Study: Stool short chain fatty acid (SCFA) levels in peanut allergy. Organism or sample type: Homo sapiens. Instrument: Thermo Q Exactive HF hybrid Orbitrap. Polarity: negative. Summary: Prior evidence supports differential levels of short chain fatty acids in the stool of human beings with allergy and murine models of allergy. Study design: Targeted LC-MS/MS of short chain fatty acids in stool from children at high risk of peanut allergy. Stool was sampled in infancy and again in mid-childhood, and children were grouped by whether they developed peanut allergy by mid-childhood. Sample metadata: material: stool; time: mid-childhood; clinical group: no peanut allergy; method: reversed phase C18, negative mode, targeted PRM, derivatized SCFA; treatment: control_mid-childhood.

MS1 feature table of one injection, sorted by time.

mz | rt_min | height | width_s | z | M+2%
291.875 | 5.66 | 5.3e3 | 5 | - | -
258.039 | 5.66 | 5.1e3 | 2 | - | -
436.878 | 5.66 | 4.6e3 | 12 | - | -
287.913 | 5.66 | 4.6e3 | 4 | - | -
304.071 | 5.66 | 1.5e4 | 3 | - | -
413.017 | 5.66 | 1.0e4 | 3 | - | -
440.890 | 5.66 | 5.4e3 | 8 | - | -
294.986 | 5.66 | 4.2e3 | 3 | - | -
226.901 | 5.66 | 3.8e3 | 1 | - | -
157.872 | 5.67 | 1.1e4 | 5 | - | -
235.862 | 5.67 | 1.1e4 | 10 | - | -
174.915 | 5.67 | 7.8e3 | 8 | - | -
174.001 | 5.67 | 5.6e3 | 2 | - | -
398.887 | 5.67 | 5.4e3 | 3 | - | -
198.113 | 5.67 | 4.3e3 | 5 | - | -
173.118 | 5.67 | 4.1e3 | 2 | - | -
319.888 | 5.67 | 4.0e3 | 4 | - | -
334.881 | 5.67 | 3.7e3 | 2 | - | -
157.086 | 5.67 | 5.3e3 | 7 | - | -
191.107 | 5.67 | 4.9e3 | 3 | - | -
154.898 | 5.67 | 4.4e3 | 8 | - | -
179.034 | 5.67 | 4.2e3 | 3 | - | -
365.889 | 5.68 | 6.2e3 | 3 | - | -
316.888 | 5.68 | 5.1e3 | 3 | - | -
376.904 | 5.68 | 5.0e3 | 4 | - | -
327.860 | 5.68 | 4.4e3 | 3 | - | -
217.108 | 5.68 | 4.3e3 | 3 | - | -
240.903 | 5.68 | 3.9e3 | 4 | - | -
300.902 | 5.69 | 1.8e4 | 74 | - | -
288.953 | 5.69 | 5.4e3 | 3 | - | -
298.888 | 5.69 | 4.5e3 | 3 | - | -
328.895 | 5.69 | 4.5e3 | 3 | - | -
183.066 | 5.69 | 3.8e3 | 2 | - | -
248.910 | 5.69 | 5.7e3 | 28 | - | -
387.876 | 5.69 | 5.6e3 | 8 | - | -
321.912 | 5.69 | 5.4e3 | 5 | - | -
489.871 | 5.69 | 4.4e3 | 3 | - | -
155.045 | 5.69 | 4.2e3 | 2 | - | -
401.886 | 5.70 | 1.0e4 | 4 | - | -
228.960 | 5.70 | 8.1e3 | 7 | - | -
154.014 | 5.70 | 5.5e3 | 6 | - | -
402.899 | 5.70 | 5.4e3 | 9 | - | -
322.914 | 5.70 | 7.7e3 | 45 | - | -
155.931 | 5.70 | 7.5e3 | 7 | - | -
437.849 | 5.70 | 7.0e3 | 2 | - | -
160.915 | 5.70 | 6.1e3 | 1 | - | -
248.900 | 5.71 | 1.3e4 | 2 | - | -
294.915 | 5.71 | 8.6e3 | 2 | - | -
198.029 | 5.72 | 1.6e4 | 2 | - | -
322.905 | 5.72 | 1.1e4 | 11 | - | -
222.911 | 5.72 | 1.0e4 | 55 | - | -
468.897 | 5.72 | 9.9e3 | 5 | - | -
400.910 | 5.72 | 1.6e4 | 3 | - | -
270.126 | 5.72 | 1.4e4 | 4 | - | -
450.072 | 5.72 | 1.3e4 | 4 | - | -
228.903 | 5.72 | 1.0e4 | 4 | - | -
296.968 | 5.72 | 8.9e3 | 2 | - | -
333.967 | 5.72 | 8.3e3 | 2 | - | -
158.892 | 5.72 | 7.0e3 | 8 | - | -
399.958 | 5.72 | 1.7e4 | 5 | - | -
340.003 | 5.72 | 1.6e4 | 2 | - | -
288.973 | 5.73 | 1.4e4 | 3 | - | -
187.097 | 5.73 | 1.3e4 | 6 | - | -
372.997 | 5.73 | 1.2e4 | 2 | - | -
407.991 | 5.73 | 1.5e4 | 3 | - | -
150.019 | 5.74 | 2.2e4 | 6 | - | -
297.962 | 5.74 | 2.1e4 | 8 | - | -
266.067 | 5.74 | 2.0e4 | 6 | - | -
234.050 | 5.74 | 2.0e4 | 5 | - | -
407.971 | 5.74 | 9.3e3 | 2 | - | -
293.954 | 5.74 | 2.4e4 | 5 | - | -
308.917 | 5.74 | 1.6e4 | 2 | - | -
288.901 | 5.74 | 1.4e4 | 16 | - | -
456.074 | 5.74 | 1.1e4 | 3 | - | -
307.002 | 5.74 | 1.0e4 | 6 | - | -
394.891 | 5.75 | 1.7e4 | 13 | - | -
294.943 | 5.75 | 1.4e4 | 7 | - | -
179.065 | 5.75 | 1.3e4 | 5 | - | -
447.053 | 5.75 | 1.3e4 | 6 | - | -
182.896 | 5.75 | 1.1e4 | 4 | - | -
310.055 | 5.75 | 2.3e4 | 7 | - | -
297.001 | 5.75 | 1.4e4 | 6 | - | -
248.900 | 5.75 | 1.3e4 | 1 | - | -
188.933 | 5.75 | 1.2e4 | 2 | - | -
300.997 | 5.76 | 2.3e4 | 6 | - | -
324.120 | 5.76 | 2.3e4 | 6 | - | -
329.155 | 5.76 | 2.2e4 | 6 | - | -
176.046 | 5.76 | 2.0e4 | 4 | - | -
282.073 | 5.76 | 1.8e4 | 3 | - | -
196.343 | 5.76 | 1.3e4 | 5 | - | -
297.978 | 5.76 | 1.2e4 | 3 | - | -
176.817 | 5.76 | 1.6e4 | 15 | - | -
315.012 | 5.76 | 1.6e4 | 6 | - | -
430.115 | 5.76 | 1.5e4 | 3 | - | -
157.872 | 5.76 | 1.2e4 | 5 | - | -
474.955 | 5.77 | 2.1e4 | 6 | - | -
273.092 | 5.77 | 1.8e4 | 6 | - | -
176.960 | 5.77 | 1.7e4 | 93 | - | -
231.031 | 5.77 | 1.6e4 | 3 | - | -
294.970 | 5.77 | 1.6e4 | 6 | - | -
311.993 | 5.77 | 1.3e4 | 3 | - | -
174.997 | 5.77 | 9.5e3 | 13 | - | -
300.977 | 5.77 | 2.4e4 | 5 | - | -
254.926 | 5.77 | 1.7e4 | 3 | - | -
453.055 | 5.77 | 1.6e4 | 4 | - | -
371.983 | 5.77 | 1.6e4 | 7 | - | -
359.872 | 5.77 | 1.2e4 | 3 | - | -
410.990 | 5.77 | 2.4e4 | 5 | - | -
301.985 | 5.77 | 2.2e4 | 5 | - | -
311.168 | 5.77 | 2.1e4 | 6 | - | -
153.063 | 5.77 | 2.1e4 | 6 | - | -
300.932 | 5.77 | 2.1e4 | 9 | - | -
368.964 | 5.77 | 2.0e4 | 5 | - | -
243.947 | 5.77 | 2.0e4 | 15 | - | -
200.165 | 5.77 | 1.6e4 | 3 | - | -
433.133 | 5.77 | 1.6e4 | 3 | - | -
235.991 | 5.77 | 1.5e4 | 7 | - | -
236.759 | 5.77 | 1.5e4 | 4 | - | -
309.870 | 5.77 | 1.3e4 | 30 | - | -
302.975 | 5.77 | 1.3e4 | 5 | - | -
184.890 | 5.77 | 1.0e4 | 3 | - | -
334.912 | 5.78 | 1.9e4 | 11 | - | -
321.941 | 5.78 | 1.5e4 | 3 | - | -
222.911 | 5.78 | 1.5e4 | 13 | - | -
209.935 | 5.78 | 1.3e4 | 3 | - | -
220.966 | 5.78 | 1.2e4 | 4 | - | -
403.879 | 5.79 | 1.3e4 | 32 | - | -
156.066 | 5.79 | 1.1e4 | 49 | - | -
424.819 | 5.79 | 9.4e3 | 3 | - | -
330.095 | 5.79 | 2.3e4 | 2 | - | -
222.088 | 5.79 | 1.9e4 | 33 | - | -
199.936 | 5.79 | 1.9e4 | 43 | - | -
200.166 | 5.79 | 1.5e4 | 2 | - | -
150.982 | 5.79 | 1.5e4 | 3 | - | -
362.941 | 5.79 | 1.4e4 | 11 | - | -
206.057 | 5.79 | 1.2e4 | 2 | - | -
190.888 | 5.79 | 1.2e4 | 68 | - | -
292.987 | 5.79 | 9.2e3 | 6 | - | -
328.951 | 5.80 | 2.3e4 | 5 | - | -
399.920 | 5.80 | 1.7e4 | 66 | - | -
235.862 | 5.80 | 1.1e4 | 4 | - | -
265.031 | 5.80 | 1.3e4 | 59 | - | -
199.899 | 5.81 | 1.8e4 | 3 | - | -
157.871 | 5.81 | 1.3e4 | 3 | - | -
229.874 | 5.81 | 1.2e4 | 65 | - | -
228.963 | 5.81 | 1.1e4 | 7 | - | -
188.224 | 5.81 | 1.0e4 | 3 | - | -
150.946 | 5.81 | 7.7e3 | 3 | - | -
296.890 | 5.81 | 7.0e3 | 5 | - | -
323.901 | 5.81 | 6.0e3 | 24 | - | -
162.019 | 5.81 | 1.3e4 | 6 | - | -
273.919 | 5.81 | 1.3e4 | 18 | - | -
185.081 | 5.81 | 1.1e4 | 13 | - | -
291.884 | 5.81 | 1.0e4 | 43 | - | -
388.892 | 5.81 | 8.4e3 | 4 | - | -
290.899 | 5.81 | 7.4e3 | 4 | - | -
277.877 | 5.82 | 1.1e4 | 65 | - | -
191.108 | 5.82 | 1.1e4 | 2 | - | -
291.865 | 5.82 | 1.0e4 | 2 | - | -
163.941 | 5.82 | 9.6e3 | 12 | - | -
316.906 | 5.82 | 7.5e3 | 11 | - | -
377.867 | 5.82 | 6.5e3 | 5 | - | -
180.812 | 5.82 | 6.2e3 | 2 | - | -
156.915 | 5.82 | 6.2e3 | 22 | - | -
385.939 | 5.82 | 5.5e3 | 9 | - | -
162.893 | 5.82 | 1.5e4 | 72 | - | -
172.936 | 5.82 | 9.1e3 | 2 | - | -
430.929 | 5.82 | 4.6e3 | 16 | - | -
282.950 | 5.82 | 1.4e4 | 54 | - | -
356.110 | 5.82 | 1.2e4 | 3 | - | -
322.905 | 5.82 | 1.1e4 | 16 | - | -
160.892 | 5.82 | 1.0e4 | 49 | - | -
359.871 | 5.82 | 8.3e3 | 43 | - | -
411.855 | 5.82 | 8.2e3 | 5 | - | -
294.915 | 5.82 | 8.0e3 | 6 | - | -
244.948 | 5.82 | 7.3e3 | 5 | - | -
164.895 | 5.82 | 6.6e3 | 2 | - | -
191.930 | 5.82 | 6.4e3 | 5 | - | -
160.982 | 5.82 | 4.8e3 | 2 | - | -
178.815 | 5.83 | 1.9e4 | 23 | - | -
302.899 | 5.83 | 1.5e4 | 67 | - | -
343.867 | 5.83 | 1.4e4 | 65 | - | -
254.927 | 5.83 | 1.4e4 | 3 | - | -
159.893 | 5.83 | 1.3e4 | 13 | - | -
170.985 | 5.83 | 1.3e4 | 68 | - | -
181.937 | 5.83 | 1.2e4 | 2 | - | -
433.872 | 5.83 | 1.1e4 | 41 | - | -
157.050 | 5.83 | 1.0e4 | 67 | - | -
159.869 | 5.83 | 6.1e3 | 7 | - | -
294.986 | 5.83 | 6.0e3 | 10 | - | -
180.923 | 5.84 | 8.4e3 | 3 | - | -
176.922 | 5.84 | 7.6e3 | 65 | - | -
350.859 | 5.84 | 7.0e3 | 12 | - | -
239.054 | 5.84 | 6.4e3 | 2 | - | -
447.177 | 5.84 | 8.8e3 | 2 | - | -
427.859 | 5.84 | 7.1e3 | 64 | - | -
228.960 | 5.84 | 6.9e3 | 32 | - | -
342.825 | 5.84 | 6.5e3 | 2 | - | -
323.910 | 5.84 | 4.6e3 | 2 | - | -
283.929 | 5.84 | 3.8e3 | 4 | - | -
169.050 | 5.85 | 6.0e3 | 13 | - | -
222.906 | 5.85 | 5.1e3 | 62 | - | -
464.879 | 5.85 | 4.2e3 | 5 | - | -
236.104 | 5.85 | 8.8e3 | 29 | - | -
235.863 | 5.85 | 8.6e3 | 2 | - | -
324.882 | 5.85 | 6.9e3 | 5 | - | -
359.853 | 5.85 | 5.5e3 | 22 | - | -
192.890 | 5.85 | 5.1e3 | 41 | - | -
172.982 | 5.85 | 5.0e3 | 4 | - | -
316.875 | 5.85 | 4.5e3 | 3 | - | -
199.921 | 5.86 | 1.9e4 | 134 | - | -
188.933 | 5.86 | 1.4e4 | 62 | - | -
226.997 | 5.86 | 1.4e4 | 64 | - | -
153.932 | 5.86 | 9.8e3 | 8 | - | -
275.906 | 5.86 | 9.3e3 | 65 | - | -
161.893 | 5.86 | 7.5e3 | 20 | - | -
304.918 | 5.86 | 7.3e3 | 2 | - | -
224.913 | 5.86 | 6.9e3 | 42 | - | -
301.935 | 5.86 | 6.7e3 | 26 | - | -
187.014 | 5.86 | 6.7e3 | 26 | - | -
234.934 | 5.86 | 6.5e3 | 12 | - | -
234.158 | 5.86 | 6.0e3 | 37 | - | -
236.912 | 5.86 | 5.9e3 | 20 | - | -
326.063 | 5.86 | 5.5e3 | 3 | - | -
194.936 | 5.86 | 4.5e3 | 2 | - | -
198.922 | 5.86 | 1.5e4 | 72 | - | -
267.046 | 5.86 | 6.5e3 | 13 | - | -
261.893 | 5.86 | 5.5e3 | 36 | - | -
395.909 | 5.86 | 5.3e3 | 27 | - | -
189.030 | 5.86 | 3.9e3 | 2 | - | -
218.934 | 5.86 | 3.8e3 | 13 | - | -
324.859 | 5.86 | 7.5e3 | 24 | - | -
320.904 | 5.86 | 6.5e3 | 28 | - | -
254.906 | 5.86 | 6.0e3 | 9 | - | -
207.051 | 5.86 | 5.8e3 | 30 | - | -
185.006 | 5.86 | 5.6e3 | 57 | - | -
343.894 | 5.86 | 4.9e3 | 63 | - | -
155.930 | 5.86 | 4.3e3 | 3 | - | -
231.871 | 5.86 | 4.3e3 | 4 | - | -
283.954 | 5.86 | 4.0e3 | 4 | - | -
226.070 | 5.86 | 3.8e3 | 5 | - | -
180.923 | 5.87 | 9.8e3 | 3 | - | -
273.924 | 5.87 | 6.7e3 | 34 | - | -
182.896 | 5.87 | 6.2e3 | 63 | - | -
333.018 | 5.87 | 4.9e3 | 3 | - | -
276.922 | 5.87 | 4.8e3 | 3 | - | -
268.907 | 5.87 | 4.7e3 | 1 | - | -
210.950 | 5.87 | 4.0e3 | 4 | - | -
154.946 | 5.87 | 3.9e3 | 9 | - | -
157.871 | 5.87 | 9.8e3 | 1 | - | -
356.831 | 5.87 | 9.6e3 | 52 | - | -
225.915 | 5.87 | 7.9e3 | 14 | - | -
429.860 | 5.87 | 7.3e3 | 26 | - | -
218.970 | 5.87 | 4.9e3 | 47 | - | -
393.850 | 5.87 | 3.9e3 | 3 | - | -
369.861 | 5.88 | 5.4e3 | 23 | - | -
154.898 | 5.88 | 5.3e3 | 62 | - | -
328.895 | 5.88 | 4.3e3 | 11 | - | -
178.921 | 5.88 | 4.2e3 | 2 | - | -
433.837 | 5.88 | 3.9e3 | 2 | - | -
314.874 | 5.88 | 3.7e3 | 3 | - | -
216.937 | 5.88 | 8.9e3 | 63 | - | -
295.882 | 5.88 | 6.5e3 | 16 | - | -
209.833 | 5.88 | 4.3e3 | 9 | - | -
244.154 | 5.88 | 4.2e3 | 11 | - | -
302.045 | 5.89 | 9.1e3 | 3 | - | -
214.107 | 5.89 | 4.9e3 | 40 | - | -
204.937 | 5.89 | 3.7e3 | 2 | - | -
327.860 | 5.89 | 3.7e3 | 9 | - | -
189.888 | 5.89 | 4.8e3 | 46 | - | -
197.125 | 5.90 | 6.0e3 | 4 | - | -
194.105 | 5.90 | 4.9e3 | 4 | - | -
172.929 | 5.90 | 4.9e3 | 49 | - | -
215.868 | 5.91 | 1.6e4 | 64 | - | -
488.829 | 5.91 | 6.7e3 | 29 | - | -
180.923 | 5.91 | 8.5e3 | 2 | - | -
325.907 | 5.91 | 3.9e3 | 6 | - | -
292.909 | 5.91 | 8.7e3 | 64 | - | -
174.996 | 5.91 | 7.4e3 | 6 | - | -
377.844 | 5.91 | 4.0e3 | 5 | - | -
339.909 | 5.92 | 1.0e4 | 32 | - | -
235.990 | 5.92 | 1.0e4 | 6 | - | -
395.962 | 5.92 | 4.3e3 | 8 | - | -
283.065 | 5.92 | 3.9e3 | 2 | - | -
181.015 | 5.92 | 5.6e3 | 6 | - | -
249.030 | 5.92 | 5.0e3 | 10 | - | -
342.825 | 5.92 | 4.9e3 | 37 | - | -
318.875 | 5.92 | 4.4e3 | 5 | - | -
247.924 | 5.93 | 1.9e4 | 64 | - | -
186.887 | 5.93 | 4.1e3 | 6 | - | -
361.873 | 5.93 | 1.8e4 | 138 | - | -
309.857 | 5.93 | 7.7e3 | 49 | - | -
314.851 | 5.93 | 5.2e3 | 60 | - | -
356.888 | 5.93 | 4.5e3 | 4 | - | -
227.038 | 5.94 | 1.1e4 | 12 | - | -
315.864 | 5.94 | 5.1e3 | 20 | - | -
217.108 | 5.94 | 4.5e3 | 17 | - | -
189.921 | 5.94 | 3.7e3 | 15 | - | -
288.901 | 5.94 | 1.1e4 | 66 | - | -
324.943 | 5.94 | 4.3e3 | 15 | - | -
226.900 | 5.94 | 3.7e3 | 6 | - | -
217.865 | 5.95 | 1.2e4 | 64 | - | -
196.944 | 5.95 | 4.3e3 | 2 | - | -
309.880 | 5.95 | 1.3e4 | 65 | - | -
280.920 | 5.95 | 5.3e3 | 42 | - | -
194.988 | 5.95 | 4.3e3 | 28 | - | -
227.092 | 5.95 | 3.9e3 | 8 | - | -
204.966 | 5.95 | 3.8e3 | 5 | - | -
181.917 | 5.95 | 4.9e3 | 33 | - | -
433.837 | 5.95 | 4.1e3 | 4 | - | -
265.851 | 5.96 | 7.4e3 | 64 | - | -
332.932 | 5.96 | 4.9e3 | 61 | - | -
259.014 | 5.96 | 4.4e3 | 8 | - | -
208.961 | 5.97 | 4.4e3 | 5 | - | -
200.997 | 5.97 | 1.8e4 | 3 | - | -
293.885 | 5.97 | 1.3e4 | 67 | - | -
207.836 | 5.97 | 1.2e4 | 61 | - | -
236.068 | 5.97 | 5.1e3 | 3 | - | -
355.894 | 5.97 | 5.0e3 | 47 | - | -
341.089 | 5.98 | 1.2e4 | 4 | - | -
250.047 | 5.98 | 1.1e4 | 3 | - | -
157.872 | 5.98 | 9.2e3 | 8 | - | -
257.909 | 5.98 | 4.5e3 | 2 | - | -
159.886 | 5.98 | 3.9e3 | 13 | - | -
330.095 | 5.98 | 1.6e4 | 3 | - | -
489.871 | 5.98 | 4.5e3 | 15 | - | -
298.888 | 5.98 | 4.4e3 | 24 | - | -
398.082 | 5.99 | 1.9e4 | 4 | - | -
196.946 | 5.99 | 1.6e4 | 56 | - | -
205.839 | 5.99 | 1.4e4 | 61 | - | -
196.894 | 5.99 | 4.0e3 | 4 | - | -
180.923 | 5.99 | 8.2e3 | 15 | - | -
391.088 | 5.99 | 7.6e3 | 3 | - | -
284.089 | 5.99 | 7.5e3 | 5 | - | -
354.896 | 5.99 | 4.4e3 | 11 | - | -
392.847 | 5.99 | 4.3e3 | 10 | - | -
172.982 | 5.99 | 4.1e3 | 4 | - | -
325.907 | 5.99 | 3.9e3 | 3 | - | -
166.926 | 6.00 | 9.0e3 | 11 | - | -
319.984 | 6.00 | 5.2e3 | 47 | - | -
438.874 | 6.00 | 4.3e3 | 9 | - | -
155.931 | 6.00 | 3.9e3 | 7 | - | -
276.922 | 6.00 | 4.4e3 | 24 | - | -
235.990 | 6.01 | 8.8e3 | 4 | - | -
304.918 | 6.01 | 7.5e3 | 9 | - | -
174.996 | 6.01 | 6.2e3 | 4 | - | -
181.015 | 6.01 | 5.0e3 | 3 | - | -
249.030 | 6.01 | 4.1e3 | 3 | - | -
225.062 | 6.01 | 4.0e3 | 12 | - | -
244.960 | 6.02 | 5.1e3 | 49 | - | -
402.899 | 6.02 | 3.8e3 | 7 | - | -
420.860 | 6.02 | 3.9e3 | 5 | - | -
201.113 | 6.04 | 3.8e3 | 2 | - | -
191.931 | 6.04 | 5.9e3 | 18 | - | -
433.185 | 6.04 | 5.7e3 | 2 | - | -
166.014 | 6.04 | 5.1e3 | 22 | - | -
208.973 | 6.04 | 3.9e3 | 13 | - | -
240.911 | 6.05 | 1.1e4 | 65 | - | -
408.117 | 6.05 | 1.1e4 | 2 | - | -
235.861 | 6.05 | 1.0e4 | 10 | - | -
476.104 | 6.05 | 8.8e3 | 2 | - | -
352.873 | 6.05 | 7.1e3 | 35 | - | -
248.891 | 6.05 | 5.1e3 | 9 | - | -
240.903 | 6.05 | 4.6e3 | 8 | - | -
328.895 | 6.05 | 4.1e3 | 1 | - | -
222.915 | 6.05 | 7.6e3 | 63 | - | -
305.918 | 6.05 | 6.6e3 | 44 | - | -
362.111 | 6.05 | 5.1e3 | 2 | - | -
274.961 | 6.05 | 5.1e3 | 8 | - | -
180.812 | 6.05 | 4.5e3 | 4 | - | -
395.962 | 6.05 | 4.0e3 | 2 | - | -
186.001 | 6.06 | 6.1e3 | 61 | - | -
393.850 | 6.06 | 4.6e3 | 2 | - | -
373.906 | 6.06 | 3.7e3 | 5 | - | -
264.910 | 6.06 | 3.7e3 | 6 | - | -
157.872 | 6.06 | 9.2e3 | 8 | - | -
417.926 | 6.06 | 5.7e3 | 20 | - | -
319.888 | 6.06 | 4.4e3 | 36 | - | -
204.937 | 6.06 | 3.9e3 | 20 | - | -
287.906 | 6.07 | 9.9e3 | 63 | - | -
287.913 | 6.07 | 4.2e3 | 5 | - | -
448.109 | 6.07 | 5.5e3 | 1 | - | -
248.910 | 6.07 | 5.2e3 | 60 | - | -
207.919 | 6.08 | 6.3e3 | 12 | - | -
155.045 | 6.08 | 3.9e3 | 4 | - | -
240.994 | 6.08 | 7.2e3 | 3 | - | -
160.982 | 6.08 | 4.3e3 | 13 | - | -
321.904 | 6.09 | 7.4e3 | 65 | - | -
186.887 | 6.09 | 4.4e3 | 23 | - | -
218.934 | 6.09 | 4.2e3 | 4 | - | -
316.875 | 6.09 | 4.1e3 | 14 | - | -
285.927 | 6.09 | 4.0e3 | 4 | - | -
303.932 | 6.09 | 3.8e3 | 9 | - | -
249.030 | 6.09 | 5.5e3 | 16 | - | -
161.045 | 6.09 | 3.8e3 | 2 | - | -
226.900 | 6.09 | 3.8e3 | 12 | - | -
222.899 | 6.09 | 5.9e3 | 61 | - | -
235.991 | 6.10 | 9.9e3 | 5 | - | -
308.982 | 6.10 | 6.3e3 | 3 | - | -
301.941 | 6.10 | 7.4e3 | 2 | - | -
